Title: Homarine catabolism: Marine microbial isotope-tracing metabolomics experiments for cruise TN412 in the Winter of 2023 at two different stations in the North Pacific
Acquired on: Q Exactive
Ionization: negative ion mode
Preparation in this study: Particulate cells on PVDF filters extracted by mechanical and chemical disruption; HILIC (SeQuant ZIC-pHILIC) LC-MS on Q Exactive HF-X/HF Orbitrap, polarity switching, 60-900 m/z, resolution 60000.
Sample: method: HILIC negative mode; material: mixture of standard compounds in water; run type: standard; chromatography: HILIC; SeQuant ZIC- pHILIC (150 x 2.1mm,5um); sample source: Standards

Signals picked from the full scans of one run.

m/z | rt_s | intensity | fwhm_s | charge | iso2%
160.062 | 289 | 3.0e5 | 14 | - | -
161.046 | 289 | 3.0e5 | 39 | - | -
200.094 | 289 | 2.9e5 | 42 | - | -
135.055 | 289 | 2.8e5 | 10 | - | -
213.089 | 289 | 2.8e5 | 14 | - | -
225.089 | 289 | 2.7e5 | 5 | - | -
146.035 | 289 | 2.7e5 | 70 | - | -
187.062 | 289 | 2.5e5 | 39 | - | -
156.056 | 289 | 2.4e5 | 84 | - | -
158.046 | 289 | 2.4e5 | 15 | - | -
119.024 | 289 | 2.4e5 | 72 | - | -
174.067 | 289 | 2.3e5 | 5 | - | -
142.040 | 289 | 2.2e5 | 5 | - | -
201.078 | 289 | 2.2e5 | 13 | - | -
123.067 | 289 | 2.1e5 | 22 | - | -
210.078 | 289 | 2.1e5 | 89 | - | -
117.020 | 289 | 2.0e5 | 13 | - | -
188.094 | 289 | 2.0e5 | 16 | - | -
115.029 | 289 | 1.9e5 | 8 | - | -
113.035 | 289 | 1.8e5 | 22 | - | -
139.050 | 289 | 1.6e5 | 14 | - | -
188.057 | 289 | 1.6e5 | 43 | - | -
147.030 | 289 | 1.6e5 | 14 | - | -
228.089 | 289 | 1.6e5 | 29 | - | -
166.062 | 289 | 1.5e5 | 28 | - | -
155.035 | 289 | 1.5e5 | 16 | - | -
187.073 | 289 | 1.5e5 | 15 | - | -
179.057 | 289 | 1.4e5 | 5 | - | -
119.035 | 289 | 1.4e5 | 14 | - | -
94.004 | 289 | 1.3e5 | 13 | - | -
237.089 | 289 | 1.3e5 | 39 | - | -
159.030 | 289 | 1.2e5 | 33 | - | -
176.057 | 289 | 1.1e5 | 17 | - | -
137.071 | 289 | 1.1e5 | 12 | - | -
119.048 | 289 | 1.0e5 | 38 | - | -
112.039 | 289 | 1.0e5 | 15 | - | -
257.116 | 289 | 9.9e4 | 12 | - | -
214.109 | 289 | 9.6e4 | 11 | - | -
170.047 | 289 | 9.4e4 | 17 | - | -
103.029 | 289 | 9.2e4 | 35 | - | -
242.105 | 289 | 9.1e4 | 9 | - | -
182.047 | 289 | 8.6e4 | 8 | - | -
224.094 | 289 | 8.6e4 | 5 | - | -
252.100 | 289 | 8.4e4 | 20 | - | -
241.084 | 289 | 8.4e4 | 20 | - | -
160.087 | 289 | 8.1e4 | 25 | - | -
139.062 | 289 | 8.0e4 | 11 | - | -
152.082 | 289 | 8.0e4 | 12 | - | -
112.051 | 289 | 7.9e4 | 16 | - | -
176.046 | 289 | 7.6e4 | 37 | - | -
185.046 | 289 | 7.4e4 | 25 | - | -
207.088 | 289 | 7.0e4 | 11 | - | -
135.019 | 289 | 6.5e4 | 6 | - | -
170.072 | 289 | 5.7e4 | 25 | - | -
162.030 | 289 | 5.7e4 | 13 | - | -
61.017 | 290 | 3.7e5 | 5 | - | -
152.011 | 290 | 2.3e5 | 14 | - | -
200.057 | 290 | 1.0e5 | 44 | - | -
87.008 | 290 | 6.8e4 | 109 | - | -
232.084 | 290 | 6.8e4 | 17 | - | -
98.035 | 290 | 2.0e5 | 22 | - | -
120.019 | 290 | 1.6e5 | 95 | - | -
229.084 | 290 | 8.6e4 | 39 | - | -
64.018 | 290 | 7.4e4 | 45 | - | -
226.085 | 290 | 6.2e4 | 9 | - | -
177.041 | 290 | 6.0e4 | 44 | - | -
120.043 | 290 | 5.8e4 | 8 | - | -
154.025 | 290 | 5.6e4 | 10 | - | -
61.001 | 291 | 3.4e5 | 17 | - | -
211.073 | 291 | 1.4e5 | 65 | - | -
115.014 | 291 | 8.7e4 | 15 | - | -
169.014 | 291 | 8.2e4 | 13 | - | -
151.070 | 291 | 7.8e4 | 14 | - | -
126.030 | 291 | 6.8e4 | 12 | - | -
92.013 | 291 | 6.2e4 | 16 | - | -
114.935 | 291 | 5.8e4 | 23 | - | -
64.005 | 291 | 5.8e4 | 8 | - | -
165.041 | 292 | 7.6e4 | 70 | - | -
93.019 | 292 | 6.0e4 | 13 | - | -
213.074 | 293 | 1.5e5 | 23 | - | -
96.019 | 293 | 6.1e4 | 18 | - | -
123.008 | 293 | 6.0e4 | 5 | - | -
311.169 | 293 | 5.7e4 | 17 | - | -
105.032 | 293 | 5.6e4 | 35 | - | -
96.044 | 294 | 9.2e4 | 18 | - | -
80.024 | 294 | 7.6e4 | 48 | - | -
173.057 | 294 | 6.8e4 | 5 | - | -
83.032 | 294 | 5.6e4 | 15 | - | -
203.093 | 295 | 1.7e5 | 38 | - | -
151.062 | 295 | 1.4e5 | 13 | - | -
61.027 | 295 | 8.7e4 | 27 | - | -
215.094 | 295 | 6.7e4 | 26 | - | -
135.055 | 297 | 2.5e5 | 7 | - | -
216.089 | 297 | 2.3e5 | 65 | - | -
172.070 | 298 | 8.9e4 | 54 | - | -
90.970 | 298 | 7.8e4 | 18 | - | -
76.987 | 300 | 5.2e5 | 15 | - | -
92.026 | 300 | 6.6e4 | 13 | - | -
266.116 | 300 | 5.8e4 | 8 | - | -
329.085 | 301 | 8.6e4 | 12 | - | -
